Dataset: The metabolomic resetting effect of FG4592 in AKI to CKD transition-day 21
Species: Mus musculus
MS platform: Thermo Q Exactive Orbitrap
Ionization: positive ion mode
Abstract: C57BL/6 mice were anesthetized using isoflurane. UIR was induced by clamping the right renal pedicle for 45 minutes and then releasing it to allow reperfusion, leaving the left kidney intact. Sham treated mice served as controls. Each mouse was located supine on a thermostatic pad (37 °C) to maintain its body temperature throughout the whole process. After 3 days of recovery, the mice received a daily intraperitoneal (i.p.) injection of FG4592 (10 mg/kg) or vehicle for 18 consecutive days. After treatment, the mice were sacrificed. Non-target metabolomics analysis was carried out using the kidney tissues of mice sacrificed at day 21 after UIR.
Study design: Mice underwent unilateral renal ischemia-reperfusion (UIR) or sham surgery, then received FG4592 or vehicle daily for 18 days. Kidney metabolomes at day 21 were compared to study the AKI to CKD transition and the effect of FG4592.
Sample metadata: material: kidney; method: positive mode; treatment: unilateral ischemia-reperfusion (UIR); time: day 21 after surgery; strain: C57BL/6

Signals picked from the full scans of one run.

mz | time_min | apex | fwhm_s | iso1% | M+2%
162.1 | 2.45 | 1.9e5 | 15 | - | -
163.1 | 2.45 | 1.8e5 | 18 | - | -
139.1 | 2.45 | 1.6e5 | 39 | - | -
276.1 | 2.47 | 1.2e6 | 16 | - | -
143.0 | 2.47 | 1.1e6 | 9 | - | -
182.1 | 2.47 | 7.0e5 | 10 | - | -
148.0 | 2.47 | 4.6e5 | 9 | - | -
237.1 | 2.47 | 4.3e5 | 9 | - | -
160.1 | 2.47 | 4.0e5 | 29 | - | -
187.1 | 2.47 | 3.2e5 | 13 | - | -
125.1 | 2.47 | 3.0e5 | 31 | - | -
121.1 | 2.47 | 2.5e5 | 12 | - | -
135.0 | 2.47 | 2.3e5 | 22 | - | -
216.1 | 2.47 | 2.1e5 | 7 | - | -
153.0 | 2.50 | 1.5e6 | 7 | - | -
128.1 | 2.50 | 1.1e6 | 9 | - | -
104.1 | 2.50 | 6.1e5 | 7 | - | -
167.1 | 2.50 | 3.0e5 | 12 | - | -
84.1 | 2.50 | 2.3e5 | 87 | - | -
151.1 | 2.52 | 1.1e6 | 15 | - | -
124.1 | 2.52 | 5.6e5 | 4 | - | -
98.1 | 2.54 | 2.7e5 | 15 | - | -
200.1 | 2.54 | 1.8e5 | 36 | - | -
139.1 | 2.54 | 1.6e5 | 39 | - | -
150.1 | 2.57 | 2.7e6 | 7 | - | -
132.1 | 2.57 | 5.2e5 | 9 | - | -
140.1 | 2.57 | 4.0e5 | 22 | - | -
142.1 | 2.57 | 2.6e5 | 34 | - | -
179.1 | 2.57 | 2.5e5 | 32 | - | -
174.1 | 2.57 | 2.3e5 | 13 | - | -
156.1 | 2.57 | 2.2e5 | 18 | - | -
167.1 | 2.57 | 2.0e5 | 25 | - | -
145.1 | 2.59 | 2.7e6 | 4 | - | -
205.1 | 2.59 | 2.7e6 | 6 | - | -
113.0 | 2.59 | 2.5e6 | 7 | - | -
171.1 | 2.59 | 2.2e6 | 22 | 11 | 6
268.1 | 2.59 | 1.0e6 | 6 | - | -
114.1 | 2.59 | 7.9e5 | 6 | - | -
213.1 | 2.59 | 7.8e5 | 13 | - | -
132.1 | 2.59 | 6.7e5 | 12 | - | -
166.1 | 2.59 | 6.3e5 | 43 | - | -
140.1 | 2.59 | 3.8e5 | 6 | - | -
110.1 | 2.59 | 3.7e5 | 42 | - | -
123.0 | 2.59 | 3.6e5 | 25 | - | -
231.2 | 2.59 | 3.0e5 | 12 | - | -
202.2 | 2.59 | 2.3e5 | 7 | - | -
163.1 | 2.59 | 2.1e5 | 22 | - | -
141.1 | 2.59 | 2.0e5 | 31 | - | -
277.1 | 2.59 | 1.8e5 | 15 | - | -
410.3 | 2.62 | 2.0e6 | 9 | 22 | -
87.1 | 2.62 | 1.2e6 | 7 | - | -
128.1 | 2.62 | 1.2e6 | 7 | - | -
111.1 | 2.62 | 1.1e6 | 32 | - | -
132.1 | 2.62 | 8.4e5 | 9 | - | -
132.1 | 2.62 | 7.1e5 | 9 | - | -
132.1 | 2.62 | 6.9e5 | 6 | - | -
237.2 | 2.62 | 4.9e5 | 16 | - | -
128.1 | 2.62 | 3.5e5 | 18 | - | -
249.1 | 2.62 | 3.0e5 | 30 | - | -
167.0 | 2.62 | 2.9e5 | 92 | - | -
112.1 | 2.62 | 2.8e5 | 68 | - | -
317.1 | 2.62 | 2.7e5 | 85 | - | -
154.1 | 2.62 | 2.6e5 | 13 | - | -
221.2 | 2.62 | 1.9e5 | 19 | - | -
232.0 | 2.62 | 1.6e5 | 14 | - | -
113.0 | 2.64 | 2.0e6 | 6 | - | -
126.1 | 2.64 | 7.5e5 | 10 | - | -
144.1 | 2.64 | 6.7e5 | 19 | - | -
100.1 | 2.64 | 4.3e5 | 16 | - | -
193.1 | 2.64 | 3.9e5 | 6 | - | -
119.0 | 2.64 | 3.0e5 | 7 | - | -
185.1 | 2.64 | 2.3e5 | 25 | - | -
155.1 | 2.64 | 2.3e5 | 25 | - | -
174.1 | 2.64 | 2.0e5 | 33 | - | -
200.2 | 2.64 | 2.0e5 | 24 | - | -
127.1 | 2.64 | 1.7e5 | 28 | - | -
119.1 | 2.67 | 4.6e5 | 16 | - | -
182.1 | 2.67 | 4.6e5 | 9 | - | -
294.1 | 2.67 | 4.1e5 | 4 | - | -
205.1 | 2.67 | 2.3e5 | 9 | - | -
162.1 | 2.67 | 1.6e5 | 13 | - | -
116.1 | 2.69 | 1.8e6 | 37 | - | -
159.0 | 2.69 | 1.5e6 | 6 | - | -
214.1 | 2.69 | 4.8e5 | 7 | - | -
152.1 | 2.69 | 3.4e5 | 4 | - | -
215.0 | 2.69 | 2.6e5 | 10 | - | -
115.1 | 2.69 | 2.5e5 | 18 | - | -
163.1 | 2.69 | 1.6e5 | 22 | - | -
127.0 | 2.71 | 2.7e6 | 7 | - | -
205.1 | 2.71 | 2.6e6 | 6 | 13 | -
171.1 | 2.71 | 1.9e6 | 13 | - | -
102.1 | 2.71 | 1.7e6 | 9 | - | -
143.0 | 2.71 | 1.1e6 | 27 | - | -
144.1 | 2.71 | 1.1e6 | 19 | - | -
156.0 | 2.71 | 6.4e5 | 15 | - | -
115.0 | 2.71 | 5.9e5 | 28 | - | -
210.1 | 2.71 | 5.2e5 | 7 | - | -
167.1 | 2.71 | 2.9e5 | 9 | - | -
129.0 | 2.71 | 2.5e5 | 12 | - | -
135.1 | 2.71 | 2.4e5 | 9 | - | -
202.2 | 2.71 | 2.1e5 | 9 | - | -
288.0 | 2.71 | 2.0e5 | 9 | - | -
273.1 | 2.74 | 1.4e6 | 6 | - | -
224.1 | 2.74 | 1.1e6 | 28 | 11 | -
182.1 | 2.74 | 4.9e5 | 6 | - | -
163.1 | 2.74 | 2.2e5 | 12 | - | -
148.1 | 2.74 | 2.2e5 | 44 | - | -
211.1 | 2.74 | 1.6e5 | 13 | - | -
138.0 | 2.76 | 1.2e6 | 10 | 15 | 28
294.1 | 2.76 | 7.2e5 | 16 | - | -
111.1 | 2.76 | 6.7e5 | 33 | - | -
137.1 | 2.76 | 5.9e5 | 7 | - | -
221.1 | 2.76 | 3.2e5 | 6 | - | -
117.1 | 2.76 | 1.8e5 | 19 | - | -
144.1 | 2.79 | 6.7e5 | 10 | - | -
312.1 | 2.79 | 6.6e5 | 13 | - | -
120.1 | 2.79 | 6.0e5 | 11 | - | -
237.2 | 2.79 | 4.5e5 | 9 | - | -
147.1 | 2.79 | 2.2e5 | 38 | - | -
179.1 | 2.79 | 1.9e5 | 12 | - | -
113.0 | 2.82 | 2.4e6 | 6 | - | -
166.1 | 2.82 | 6.7e5 | 10 | - | -
131.1 | 2.82 | 5.8e5 | 6 | - | -
156.1 | 2.82 | 5.5e5 | 46 | - | -
107.1 | 2.82 | 5.4e5 | 12 | - | -
151.1 | 2.82 | 5.3e5 | 16 | - | -
100.1 | 2.82 | 2.6e5 | 11 | - | -
228.1 | 2.82 | 2.4e5 | 8 | - | -
182.1 | 2.82 | 2.3e5 | 8 | - | -
156.1 | 2.82 | 2.0e5 | 21 | - | -
221.2 | 2.82 | 1.9e5 | 9 | - | -
100.1 | 2.82 | 1.8e5 | 11 | - | -
228.2 | 2.82 | 1.6e5 | 14 | - | -
205.1 | 2.84 | 2.7e6 | 14 | 14 | -
127.0 | 2.84 | 2.4e6 | 6 | - | -
284.1 | 2.84 | 7.9e5 | 18 | 13 | -
152.1 | 2.84 | 6.4e5 | 11 | - | -
229.2 | 2.84 | 4.1e5 | 8 | - | -
158.1 | 2.84 | 4.1e5 | 22 | - | -
121.1 | 2.84 | 2.9e5 | 27 | - | -
291.1 | 2.84 | 2.3e5 | 6 | - | -
134.0 | 2.84 | 1.9e5 | 18 | - | -
188.1 | 2.84 | 1.8e5 | 15 | - | -
113.0 | 2.87 | 2.2e6 | 15 | - | -
153.0 | 2.87 | 1.4e6 | 22 | - | -
144.1 | 2.87 | 9.4e5 | 5 | - | -
115.1 | 2.87 | 2.8e5 | 10 | - | -
174.1 | 2.87 | 2.3e5 | 43 | - | -
211.1 | 2.87 | 1.8e5 | 22 | - | -
145.0 | 2.89 | 2.8e6 | 43 | - | -
131.1 | 2.89 | 1.8e6 | 9 | - | -
128.1 | 2.89 | 1.3e6 | 9 | - | -
152.1 | 2.89 | 5.4e5 | 9 | - | -
187.1 | 2.89 | 3.0e5 | 22 | - | -
125.1 | 2.89 | 2.6e5 | 31 | - | -
287.2 | 2.89 | 2.4e5 | 18 | - | -
94.1 | 2.89 | 2.0e5 | 18 | - | -
127.0 | 2.91 | 2.6e6 | 17 | 12 | -
259.1 | 2.91 | 9.0e5 | 6 | - | -
155.0 | 2.91 | 7.2e5 | 6 | - | -
144.1 | 2.91 | 6.7e5 | 12 | - | -
120.1 | 2.91 | 6.7e5 | 10 | - | -
152.1 | 2.91 | 6.0e5 | 6 | - | -
158.1 | 2.91 | 4.5e5 | 20 | - | -
229.2 | 2.91 | 4.2e5 | 7 | - | -
221.1 | 2.91 | 3.8e5 | 9 | - | -
110.1 | 2.91 | 3.5e5 | 20 | - | -
230.0 | 2.91 | 3.2e5 | 8 | - | -
247.0 | 2.91 | 2.9e5 | 9 | - | -
171.1 | 2.91 | 2.9e5 | 12 | - | -
148.1 | 2.91 | 2.4e5 | 18 | - | -
172.2 | 2.91 | 2.1e5 | 22 | - | -
153.1 | 2.91 | 1.8e5 | 7 | - | -
141.1 | 2.91 | 1.8e5 | 46 | - | -
275.0 | 2.91 | 1.8e5 | 8 | - | -
194.1 | 2.91 | 1.7e5 | 6 | - | -
113.0 | 2.94 | 2.1e6 | 6 | - | -
102.1 | 2.94 | 1.7e6 | 6 | - | -
144.1 | 2.94 | 9.7e5 | 18 | - | -
114.1 | 2.94 | 7.3e5 | 30 | - | -
99.1 | 2.94 | 4.2e5 | 44 | - | -
160.1 | 2.94 | 3.5e5 | 20 | - | -
155.1 | 2.94 | 2.4e5 | 17 | - | -
202.2 | 2.94 | 2.3e5 | 12 | - | -
179.1 | 2.94 | 2.2e5 | 10 | - | -
170.1 | 2.94 | 2.2e5 | 24 | - | -
269.1 | 2.97 | 1.5e6 | 21 | 14 | 23
134.0 | 2.97 | 1.0e6 | 12 | - | -
182.0 | 2.97 | 8.0e5 | 7 | 10 | 11
186.1 | 2.97 | 5.7e5 | 18 | - | -
151.1 | 2.97 | 5.4e5 | 9 | - | -
137.1 | 2.97 | 4.0e5 | 27 | - | -
241.2 | 2.97 | 3.8e5 | 41 | - | -
98.1 | 2.97 | 2.9e5 | 24 | - | -
169.1 | 2.97 | 2.7e5 | 15 | - | -
152.1 | 2.97 | 2.4e5 | 12 | - | -
183.1 | 2.97 | 2.0e5 | 16 | - | -
123.1 | 2.99 | 3.0e6 | 10 | - | -
150.0 | 2.99 | 1.9e6 | 6 | - | -
128.1 | 2.99 | 1.2e6 | 13 | - | -
182.0 | 2.99 | 7.1e5 | 10 | 11 | 13
152.1 | 2.99 | 3.9e5 | 7 | - | -
117.1 | 2.99 | 2.3e5 | 18 | - | -
276.1 | 3.01 | 1.8e6 | 7 | 11 | -
102.1 | 3.01 | 1.6e6 | 6 | - | -
87.1 | 3.01 | 4.5e5 | 6 | - | -
153.1 | 3.01 | 4.4e5 | 12 | - | -
162.1 | 3.01 | 2.9e5 | 9 | - | -
117.1 | 3.01 | 2.1e5 | 15 | - | -
313.3 | 3.01 | 2.0e5 | 25 | - | -
148.1 | 3.01 | 1.9e5 | 10 | - | -
161.1 | 3.01 | 1.7e5 | 27 | - | -
132.1 | 3.04 | 6.7e5 | 9 | - | -
132.1 | 3.04 | 5.4e5 | 12 | - | -
132.1 | 3.04 | 4.1e5 | 6 | - | -
136.1 | 3.04 | 2.9e5 | 9 | - | -
155.1 | 3.04 | 2.5e5 | 14 | - | -
135.1 | 3.04 | 2.5e5 | 27 | - | -
89.1 | 3.04 | 2.3e5 | 191 | - | -
194.1 | 3.04 | 1.8e5 | 34 | - | -
160.0 | 3.06 | 5.0e5 | 6 | - | -
231.2 | 3.06 | 4.2e5 | 6 | - | -
138.1 | 3.06 | 4.0e5 | 7 | - | -
127.1 | 3.06 | 1.9e5 | 15 | - | -
135.9 | 3.06 | 1.8e5 | 52 | - | -
232.0 | 3.06 | 1.7e5 | 15 | - | -
183.0 | 3.09 | 8.6e5 | 6 | - | -
133.1 | 3.09 | 7.4e5 | 7 | - | -
115.1 | 3.09 | 3.0e5 | 9 | - | -
121.1 | 3.09 | 3.0e5 | 24 | - | -
163.0 | 3.09 | 2.9e5 | 29 | - | -
99.0 | 3.09 | 2.9e5 | 10 | - | -
98.1 | 3.09 | 2.6e5 | 12 | - | -
101.1 | 3.09 | 2.4e5 | 47 | - | -
143.1 | 3.09 | 2.1e5 | 49 | - | -
172.2 | 3.09 | 2.1e5 | 6 | - | -
268.1 | 3.09 | 1.8e5 | 13 | - | -
213.1 | 3.09 | 1.7e5 | 15 | - | -
205.1 | 3.11 | 2.6e6 | 9 | 14 | -
410.3 | 3.11 | 2.6e6 | 12 | 26 | -
113.0 | 3.11 | 2.1e6 | 10 | - | -
143.0 | 3.11 | 1.0e6 | 16 | - | -
224.1 | 3.11 | 8.4e5 | 7 | - | -
202.2 | 3.11 | 8.1e5 | 12 | 14 | -
160.0 | 3.11 | 6.8e5 | 6 | - | -
129.1 | 3.11 | 4.9e5 | 9 | - | -
277.1 | 3.11 | 4.2e5 | 15 | - | -
223.1 | 3.11 | 3.7e5 | 162 | - | -
140.1 | 3.11 | 2.7e5 | 9 | - | -
180.1 | 3.11 | 2.2e5 | 12 | - | -
188.1 | 3.11 | 2.0e5 | 7 | - | -
115.1 | 3.11 | 1.9e5 | 36 | - | -
199.2 | 3.14 | 4.5e5 | 10 | - | -
221.1 | 3.14 | 4.2e5 | 7 | - | -
140.0 | 3.14 | 3.3e5 | 18 | - | -
173.1 | 3.14 | 2.6e5 | 13 | - | -
169.1 | 3.14 | 2.5e5 | 6 | - | -
187.1 | 3.14 | 2.5e5 | 6 | - | -
140.1 | 3.14 | 2.3e5 | 6 | - | -
185.1 | 3.14 | 2.2e5 | 9 | - | -
154.0 | 3.16 | 1.2e6 | 6 | - | -
115.0 | 3.16 | 6.1e5 | 19 | - | -
99.0 | 3.16 | 2.9e5 | 18 | - | -
142.1 | 3.16 | 2.6e5 | 16 | - | -
179.1 | 3.16 | 2.3e5 | 13 | - | -
154.1 | 3.16 | 2.2e5 | 12 | - | -
119.0 | 3.16 | 2.0e5 | 4 | - | -
201.1 | 3.16 | 1.9e5 | 7 | - | -
127.0 | 3.18 | 2.3e6 | 6 | 15 | -
128.1 | 3.18 | 1.2e6 | 12 | - | -
166.1 | 3.18 | 6.4e5 | 28 | - | -
107.1 | 3.18 | 5.5e5 | 12 | - | -
158.1 | 3.18 | 4.8e5 | 46 | - | -
121.1 | 3.18 | 3.3e5 | 9 | - | -
120.1 | 3.18 | 3.3e5 | 35 | - | -
187.1 | 3.18 | 3.2e5 | 19 | - | -
204.1 | 3.18 | 2.3e5 | 10 | - | -
188.1 | 3.18 | 1.7e5 | 21 | - | -
154.0 | 3.21 | 2.7e6 | 6 | 8 | 8
171.1 | 3.21 | 2.0e6 | 12 | - | -
114.0 | 3.21 | 1.2e6 | 4 | - | -
143.0 | 3.21 | 1.1e6 | 38 | - | -
144.1 | 3.21 | 9.2e5 | 6 | - | -
154.0 | 3.21 | 7.2e5 | 7 | - | -
154.0 | 3.21 | 7.2e5 | 7 | - | -
237.2 | 3.21 | 5.3e5 | 10 | - | -
136.0 | 3.21 | 5.2e5 | 7 | - | -
249.1 | 3.21 | 4.1e5 | 38 | 26 | -
168.1 | 3.21 | 2.9e5 | 66 | - | -
88.1 | 3.21 | 2.8e5 | 49 | - | -
88.1 | 3.21 | 2.5e5 | 29 | - | -
115.1 | 3.21 | 2.5e5 | 10 | - | -
229.2 | 3.21 | 2.2e5 | 6 | - | -
193.1 | 3.21 | 2.1e5 | 10 | - | -
143.1 | 3.21 | 2.0e5 | 41 | - | -
219.2 | 3.21 | 1.7e5 | 9 | - | -
184.1 | 3.21 | 1.7e5 | 9 | - | -
131.1 | 3.21 | 1.6e5 | 22 | - | -
160.0 | 3.23 | 8.9e5 | 15 | - | -
140.1 | 3.23 | 3.8e5 | 7 | - | -
169.1 | 3.23 | 2.9e5 | 18 | - | -
112.0 | 3.23 | 2.4e5 | 83 | - | -
187.1 | 3.23 | 2.4e5 | 7 | - | -
211.1 | 3.23 | 1.9e5 | 9 | - | -
163.1 | 3.23 | 1.8e5 | 52 | - | -
264.1 | 3.26 | 3.9e5 | 17 | - | -
176.0 | 3.26 | 2.8e5 | 7 | - | -
167.1 | 3.26 | 2.6e5 | 9 | - | -
170.1 | 3.26 | 2.1e5 | 27 | - | -
195.1 | 3.26 | 1.6e5 | 22 | - | -
205.1 | 3.28 | 2.5e6 | 9 | 13 | -
127.0 | 3.28 | 2.4e6 | 10 | 15 | -
123.1 | 3.28 | 2.4e6 | 9 | - | -
144.1 | 3.28 | 9.2e5 | 26 | - | -
144.1 | 3.28 | 6.2e5 | 37 | - | -
151.1 | 3.28 | 4.9e5 | 12 | - | -
137.1 | 3.28 | 4.1e5 | 9 | - | -
119.1 | 3.28 | 3.9e5 | 10 | - | -
140.1 | 3.28 | 3.8e5 | 7 | - | -
190.1 | 3.28 | 3.2e5 | 10 | - | -
112.1 | 3.28 | 2.6e5 | 87 | - | -
179.1 | 3.28 | 1.9e5 | 7 | - | -
122.1 | 3.28 | 1.9e5 | 115 | - | -
174.1 | 3.28 | 1.8e5 | 39 | - | -
128.1 | 3.31 | 1.2e6 | 19 | - | -
123.0 | 3.31 | 3.2e5 | 15 | - | -
172.2 | 3.31 | 2.3e5 | 18 | - | -
148.1 | 3.31 | 2.2e5 | 22 | - | -
117.1 | 3.31 | 2.1e5 | 15 | - | -
156.1 | 3.33 | 2.9e5 | 8 | - | -
141.1 | 3.33 | 1.7e5 | 35 | - | -
224.1 | 3.36 | 9.2e5 | 13 | - | -
136.1 | 3.36 | 6.9e5 | 10 | - | -
107.1 | 3.36 | 4.8e5 | 7 | - | -
100.1 | 3.36 | 2.1e5 | 16 | - | -
204.1 | 3.36 | 2.0e5 | 27 | - | -
211.1 | 3.36 | 1.8e5 | 9 | - | -
162.1 | 3.36 | 1.7e5 | 24 | - | -
102.1 | 3.38 | 1.8e6 | 13 | - | -
182.1 | 3.38 | 1.4e6 | 9 | - | -
199.2 | 3.38 | 1.1e6 | 19 | 16 | -
132.0 | 3.38 | 5.8e5 | 13 | - | -
326.1 | 3.38 | 3.7e5 | 16 | - | -
140.0 | 3.38 | 3.5e5 | 12 | - | -
131.1 | 3.38 | 3.4e5 | 9 | - | -
222.1 | 3.38 | 3.3e5 | 87 | - | -
142.1 | 3.38 | 2.5e5 | 9 | - | -
313.3 | 3.38 | 2.1e5 | 102 | - | -
194.1 | 3.38 | 1.6e5 | 24 | - | -
145.0 | 3.41 | 2.7e6 | 10 | - | -
123.1 | 3.41 | 2.3e6 | 7 | - | -
129.1 | 3.41 | 6.4e5 | 15 | - | -
107.0 | 3.41 | 5.6e5 | 220 | - | -
107.1 | 3.41 | 5.2e5 | 12 | - | -
217.2 | 3.41 | 2.9e5 | 42 | - | -
224.1 | 3.43 | 9.2e5 | 7 | - | -
245.1 | 3.43 | 6.0e5 | 9 | - | -
132.1 | 3.43 | 5.3e5 | 21 | - | -
153.1 | 3.43 | 4.9e5 | 28 | - | -
160.1 | 3.43 | 3.4e5 | 12 | - | -
152.1 | 3.43 | 3.3e5 | 50 | - | -
99.0 | 3.43 | 2.8e5 | 16 | - | -
121.1 | 3.43 | 2.8e5 | 7 | - | -
163.0 | 3.43 | 2.6e5 | 16 | - | -
174.1 | 3.43 | 2.2e5 | 10 | - | -
179.1 | 3.43 | 2.2e5 | 12 | - | -
138.1 | 3.46 | 4.5e5 | 19 | - | -
155.1 | 3.46 | 2.6e5 | 39 | - | -
142.1 | 3.46 | 2.5e5 | 51 | - | -
229.2 | 3.46 | 2.4e5 | 9 | - | -
122.1 | 3.46 | 1.6e5 | 38 | - | -
102.1 | 3.48 | 1.7e6 | 10 | 7 | -
137.1 | 3.48 | 3.0e5 | 7 | - | -
163.1 | 3.48 | 1.7e5 | 19 | - | -
145.0 | 3.50 | 2.4e6 | 7 | - | -
127.0 | 3.50 | 2.3e6 | 12 | 14 | -
327.0 | 3.50 | 4.3e5 | 10 | - | -
140.1 | 3.50 | 3.4e5 | 10 | - | -
127.1 | 3.53 | 9.0e5 | 12 | - | -
206.1 | 3.53 | 3.6e5 | 10 | - | -
217.2 | 3.53 | 2.6e5 | 19 | - | -
152.1 | 3.53 | 2.6e5 | 6 | - | -
213.1 | 3.53 | 2.2e5 | 16 | - | -
133.1 | 3.55 | 1.0e6 | 7 | - | -
115.0 | 3.55 | 5.0e5 | 6 | - | -
166.1 | 3.55 | 4.8e5 | 9 | - | -
140.0 | 3.55 | 3.7e5 | 13 | - | -
150.1 | 3.55 | 3.1e5 | 24 | - | -
144.1 | 3.58 | 8.8e5 | 16 | - | -
237.2 | 3.58 | 4.7e5 | 6 | - | -
140.1 | 3.58 | 3.3e5 | 25 | - | -
163.0 | 3.58 | 2.5e5 | 10 | - | -
183.1 | 3.60 | 2.7e6 | 6 | 6 | -
133.1 | 3.60 | 1.9e6 | 6 | - | -
123.1 | 3.60 | 1.8e6 | 10 | 6 | 14
147.0 | 3.60 | 1.5e6 | 6 | 11 | -
160.0 | 3.60 | 9.8e5 | 7 | - | -
153.1 | 3.60 | 5.7e5 | 12 | - | -
120.1 | 3.60 | 4.2e5 | 12 | - | -
148.0 | 3.60 | 1.9e5 | 6 | - | -
